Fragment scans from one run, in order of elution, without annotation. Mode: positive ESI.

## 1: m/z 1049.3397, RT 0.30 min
# m/z	int
362.0967	10
365.1054	100
366.1091	12
367.1092	3
533.1550	3

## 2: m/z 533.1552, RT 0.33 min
# m/z	int
97.0285	3
127.0390	13
145.0499	9
155.0289	5
182.0324	11
191.0398	60
200.0445	83
201.0464	7
209.0507	27
218.0542	3
219.0154	9
237.0298	3
249.0286	5
261.0283	16
263.0616	7
272.0650	39
279.0397	34
281.0113	3
281.0708	100
282.0743	5
291.0388	8
309.0512	4
321.0511	13
351.0562	4
362.0982	21
381.0674	5
399.0843	18
441.0912	12

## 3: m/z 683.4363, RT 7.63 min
# m/z	int
683.2984	2
683.4359	100

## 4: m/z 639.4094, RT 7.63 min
# m/z	int
184.0730	5
553.3074	2
639.4079	100

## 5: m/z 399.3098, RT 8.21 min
# m/z	int
175.0148	14
311.2959	5
399.3106	100

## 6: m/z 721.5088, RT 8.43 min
# m/z	int
133.0865	5
184.0732	36
185.0751	4
577.5192	10
721.5115	100

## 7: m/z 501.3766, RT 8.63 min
# m/z	int
283.2580	5
501.3748	100

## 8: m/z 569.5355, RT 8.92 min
# m/z	int
117.0711	2
239.2403	2
313.2954	5
314.2963	3
317.2493	8
331.3033	3
569.5346	100

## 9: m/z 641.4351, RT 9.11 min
# m/z	int
121.0127	6
137.0109	7
153.0029	7
155.0217	8
171.0131	16
391.3055	23
392.3156	8
639.4103	5
641.4339	100

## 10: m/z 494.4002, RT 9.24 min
# m/z	int
241.1201	4
380.3327	13
381.3369	4
494.4011	100

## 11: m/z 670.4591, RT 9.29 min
# m/z	int
171.0132	7
575.4995	4
622.0297	8
623.0296	4
670.4576	100

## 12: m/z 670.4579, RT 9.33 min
# m/z	int
171.0172	3
311.2948	3
447.2999	6
622.0310	7
670.4573	100

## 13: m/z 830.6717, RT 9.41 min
# m/z	int
81.0734	3
109.1026	2
135.1165	2
184.0747	15
195.0025	4
265.2550	4
308.3014	4
339.2883	3
394.4046	3
425.3891	3
575.5099	4
687.6318	2
689.5410	5
689.6467	100
690.6489	53
691.6494	13
692.6441	4
829.0432	3

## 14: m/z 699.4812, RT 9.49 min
# m/z	int
184.0730	5
599.5107	5
699.4805	100

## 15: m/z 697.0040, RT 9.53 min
# m/z	int
157.1053	89
175.1302	52
233.1735	71
693.4520	69
694.4613	100
695.4941	49

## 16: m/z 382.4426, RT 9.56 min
# m/z	int
382.4413	100

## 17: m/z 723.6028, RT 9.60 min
# m/z	int
723.6042	100

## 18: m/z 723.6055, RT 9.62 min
# m/z	int
723.5157	7
723.6040	100

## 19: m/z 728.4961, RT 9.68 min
# m/z	int
447.2871	4
505.3292	4
728.5022	100

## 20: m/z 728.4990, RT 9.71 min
# m/z	int
157.1071	2
233.1761	2
313.2049	2
728.4996	100

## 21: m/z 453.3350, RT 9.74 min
# m/z	int
138.1271	15
166.1245	11
184.0744	9
184.1335	31
187.0372	100
188.0417	22
205.0509	12
268.3000	13
270.3167	21
408.4206	12
436.4134	9
451.3822	5
453.3332	14

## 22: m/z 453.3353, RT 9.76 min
# m/z	int
138.1277	4
184.1335	7
187.0371	100
188.0436	12
270.3127	4
301.1377	6
413.2656	14
451.3809	23
453.3388	8

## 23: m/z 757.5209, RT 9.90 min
# m/z	int
109.1016	2
175.1358	3
184.0735	35
185.0780	5
197.1175	2
233.1793	3
447.2974	5
505.3369	3
621.4150	2
661.6291	2
679.4674	2
737.5155	2
755.4469	2
757.5205	100

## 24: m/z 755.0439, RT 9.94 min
# m/z	int
117.0907	32
157.1021	21
175.1341	29
184.0736	100
186.1258	29
331.2145	18
389.2544	24
447.2963	21
505.3363	17
563.3826	21
564.3831	16

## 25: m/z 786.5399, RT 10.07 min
# m/z	int
117.0926	3
175.1338	3
184.0741	100
185.0773	3
233.1750	4
291.2135	2
389.2366	3
603.5311	6
786.5402	83

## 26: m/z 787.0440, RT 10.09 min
# m/z	int
115.0700	2
117.0885	2
157.1227	2
184.0743	70
185.0773	4
186.1236	3
313.1993	2
337.1048	2
389.2561	3
390.2545	2
447.2914	4
505.3428	3
506.3522	2
563.3765	3
603.5342	2
605.5542	2
606.5553	2
621.4264	3
622.4283	2
679.4817	3
784.5873	3
785.5324	9
787.0429	100

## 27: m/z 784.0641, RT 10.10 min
# m/z	int
99.0815	3
117.0917	6
120.9680	5
125.0019	4
157.1015	5
157.1219	4
175.1346	8
184.0752	100
185.0763	4
186.1257	4
215.1462	7
313.1952	4
389.2562	5
447.2914	7
505.3391	8
563.3746	9
621.4150	8
622.4232	4
679.4672	4

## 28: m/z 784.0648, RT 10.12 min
# m/z	int
117.0911	5
146.9814	4
157.1052	4
184.0737	100
233.1809	5
389.2564	10
447.2906	6
448.2946	4
505.3367	7
545.3675	4
621.4103	7
622.4380	4
679.4632	12
737.4948	7
784.0563	4

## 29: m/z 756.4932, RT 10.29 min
# m/z	int
123.0527	5
184.0741	51
337.1082	5
417.2403	5
733.9910	7
756.4937	100

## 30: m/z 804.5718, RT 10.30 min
# m/z	int
115.0741	12
117.0904	24
157.1032	6
157.1233	12
175.1324	16
184.0733	100
185.0758	10
186.1248	8
215.1420	6
233.1755	21
313.1969	10
331.2091	16
389.2536	27
447.2940	23
448.2987	8
505.3351	21
506.3489	6
563.3799	12
620.4102	7
621.4207	17
622.4174	8
633.5703	7
661.6134	7
662.6147	7
679.4604	10
680.4577	6
737.5027	16
738.5078	7

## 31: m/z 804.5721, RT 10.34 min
# m/z	int
99.0794	6
115.0778	11
117.0909	20
157.1233	6
175.1342	13
184.0731	100
185.0789	8
186.1264	8
233.1758	12
313.2014	8
387.2300	5
388.2401	5
389.2469	10
445.2799	8
447.2993	18
448.2989	6
505.3336	15
561.3655	6
563.3726	12
619.4033	6
621.4179	16
622.4219	6
633.5855	7
677.4587	6
679.4543	14
680.4656	5
737.5003	20
795.5488	6

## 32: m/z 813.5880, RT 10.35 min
# m/z	int
184.0734	100
185.0784	3
447.2934	3
621.4239	2

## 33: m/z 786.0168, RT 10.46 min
# m/z	int
123.0578	6
184.0741	90
185.0791	8
190.9005	11
417.2498	6
786.0179	100

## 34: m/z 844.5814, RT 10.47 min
# m/z	int
117.0929	5
184.0739	20
389.2565	3
447.2920	3
505.3330	6
563.3909	2
621.4291	5
679.4634	3
702.6605	3
844.5852	100

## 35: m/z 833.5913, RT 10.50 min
# m/z	int
117.0902	10
157.1054	5
175.1332	8
184.0725	5
186.1244	5
233.1741	5
244.1669	5
265.2534	6
308.2975	6
331.2119	4
339.2793	5
371.2417	7
389.2528	9
447.2982	9
448.2954	4
505.3412	11
506.3363	4
561.3593	4
563.3768	8
621.4211	8
622.4246	6
677.4446	4
679.4653	6
689.6456	100
690.6517	69
691.6569	17
737.5103	8
795.5435	4

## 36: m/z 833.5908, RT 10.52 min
# m/z	int
99.0806	5
115.0751	7
117.0911	14
157.1024	7
157.1225	10
175.1306	10
186.1255	12
215.1442	5
247.2410	4
308.2965	5
339.2852	5
389.2543	13
447.2931	11
448.2997	8
487.3302	5
503.3187	6
505.3368	11
563.3829	14
621.4169	12
622.4278	5
679.4645	8
680.4751	4
689.6469	100
690.6489	78
691.6578	19
737.5121	5
738.5048	7
795.5398	6

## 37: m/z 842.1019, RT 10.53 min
# m/z	int
99.0820	38
117.0921	42
157.1037	30
175.1344	20
184.0741	100
186.1242	43
203.0542	14
215.1474	25
233.1808	24
244.1655	21
313.2008	16
389.2577	37
447.2912	39
449.3117	16
505.3368	43
506.3501	15
563.3782	24
621.4222	21
679.4611	26
737.4988	37
795.5474	29

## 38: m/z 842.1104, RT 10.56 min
# m/z	int
117.0887	26
157.1067	20
184.0753	100
185.0777	25
186.1267	25
215.1460	19
389.2474	23
447.2953	44
505.3388	50
563.3826	54
662.6144	23
679.4658	34
737.5113	26
738.5000	30
795.5458	27

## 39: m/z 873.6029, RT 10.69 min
# m/z	int
117.0902	3
175.1380	2
206.1304	2
215.1449	3
389.2484	3
447.2965	3
505.3372	4
563.3793	3
575.5075	4
621.4168	3
679.4551	2
738.4856	2
871.6223	2
873.6031	100

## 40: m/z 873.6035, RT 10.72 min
# m/z	int
99.0806	3
117.0922	3
175.1309	4
184.0732	2
186.1244	3
233.1731	1
244.1639	1
273.1890	2
389.2496	3
447.2927	6
505.3265	2
563.3821	4
575.5062	4
621.4261	5
679.4585	3
737.5102	3
795.5389	2
853.5963	2
871.1249	1
871.6075	1
873.6041	100

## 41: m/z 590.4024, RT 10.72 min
# m/z	int
447.2898	5
587.5565	7
590.4009	100

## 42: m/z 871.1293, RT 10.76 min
# m/z	int
117.0923	39
157.1051	63
175.1346	79
186.1210	70
233.1773	93
313.1975	34
331.2088	36
389.2524	60
447.2944	100
505.3377	70
563.3738	52
564.3826	46
575.5117	46
621.4190	37
679.4642	64
680.4576	47
737.4909	70
738.5096	36
795.5326	33

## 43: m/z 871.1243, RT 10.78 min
# m/z	int
157.1047	57
157.1239	62
186.1199	43
389.2520	49
447.3019	43
505.3383	51
563.3804	70
621.4235	100
679.4636	56
737.5063	63
738.5098	42
795.5414	74
853.5828	65

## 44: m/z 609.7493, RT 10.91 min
# m/z	int
380.2469	3
389.2532	7
447.2942	4
505.3397	4
606.4246	4
607.5295	4
609.7477	100

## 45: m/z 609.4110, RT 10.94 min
# m/z	int
282.2785	3
310.3163	3
389.2531	4
409.2650	3
447.2963	4
467.8098	3
505.3384	3
606.4368	3
609.4125	100

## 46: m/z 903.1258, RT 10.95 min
# m/z	int
117.0905	2
175.1333	3
186.1210	2
215.1411	1
233.1773	2
244.1653	1
273.1879	2
302.2085	1
331.2151	2
389.2523	1
447.2995	2
505.3340	4
563.3797	3
564.3823	1
575.5172	2
621.4183	4
679.4565	4
737.5004	3
738.5120	2
795.5520	2
853.5848	2
901.1296	1
901.6201	4
903.1252	100

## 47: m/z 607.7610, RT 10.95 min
# m/z	int
203.0497	53
380.2507	49
438.2832	50
447.2939	93
467.3002	50
505.3386	53
563.3809	63
605.4334	100

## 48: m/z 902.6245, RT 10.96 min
# m/z	int
87.0459	1
117.0919	4
157.1052	2
186.1254	2
233.1740	2
273.1870	3
331.2057	1
389.2538	2
447.2919	3
448.2987	2
505.3379	4
563.3818	3
575.5038	3
601.4982	2
601.5345	2
621.4267	4
679.4628	5
737.5067	3
738.5071	1
795.5482	4
853.5740	2
902.6261	100

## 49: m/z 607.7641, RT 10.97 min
# m/z	int
389.2530	62
438.2831	58
447.2931	100
496.3314	72
563.3734	77
605.4109	61

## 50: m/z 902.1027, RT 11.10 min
# m/z	int
87.0459	4
200.1235	5
417.2577	2
475.2953	6
533.3292	5
534.3333	2
575.5049	5
591.3712	5
649.4127	4
707.4501	6
765.4895	4
823.5383	3
879.0823	2
899.6377	5
902.1005	100

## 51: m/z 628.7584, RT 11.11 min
# m/z	int
447.2946	4
505.3461	5
625.3965	6
626.4016	5
628.7618	100

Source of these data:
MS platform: maXis
Study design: Untargeted metabolomics of a plate of diverse complex foods from the Global FoodOmics project, extracted with ethanol. The runs cover many different foods with no controlled comparison, plus solvent blanks and a standard mix.
Sample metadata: run type: blank; method: C18 RP-UHPLC, maXis Impact, positive LC-MS/MS
Project: GFOP - Food - Plate13 complex
Tags: Global FoodOmics, GFOP, food, complex foods, metabolome, microbiome
